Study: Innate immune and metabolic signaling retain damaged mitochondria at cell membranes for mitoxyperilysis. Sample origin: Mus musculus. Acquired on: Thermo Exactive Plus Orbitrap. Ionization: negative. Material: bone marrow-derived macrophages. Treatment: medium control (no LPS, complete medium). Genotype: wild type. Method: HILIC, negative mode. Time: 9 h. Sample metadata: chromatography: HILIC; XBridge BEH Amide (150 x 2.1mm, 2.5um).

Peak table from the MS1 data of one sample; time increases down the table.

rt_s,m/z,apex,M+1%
1158,607.1471,1.5e5,-
1158,748.7380,1.4e5,-
1158,301.9555,1.3e5,-
1158,768.2186,1.3e5,-
1158,246.9392,1.3e5,-
1158,410.9872,1.0e5,-
1158,342.8955,9.4e4,-
1158,141.0402,8.8e4,-
1158,586.0254,8.7e4,-
1158,402.0105,8.1e4,-
1158,383.9585,5.4e4,-
1160,572.0095,5.0e5,-
1160,425.1301,3.7e5,-
1160,141.0349,3.0e5,-
1160,736.0172,2.5e5,-
1160,818.0213,2.0e5,-
1160,465.1226,1.6e5,-
1160,263.0123,1.5e5,-
1160,161.0457,1.1e5,-
1160,141.0368,1.0e5,-
1160,689.1527,9.3e4,-
1160,376.0997,9.2e4,-
1160,480.9929,8.1e4,-
1160,179.9762,6.0e4,-
1160,335.0338,5.7e4,-
1162,490.0057,7.1e5,-
1162,654.0135,3.2e5,29
1162,287.1471,2.3e5,-
1162,328.1490,1.9e5,-
1162,82.0031,1.8e5,-
1162,140.9725,1.6e5,-
1162,410.1519,1.1e5,-
1162,385.9377,8.2e4,-
1162,412.9410,6.9e4,-
1162,350.9454,6.4e4,-
1165,289.1153,1.2e6,-
1165,408.0030,1.1e6,11
1165,311.0971,5.9e5,-
1165,236.0304,2.9e5,-
1165,415.0826,2.7e5,-
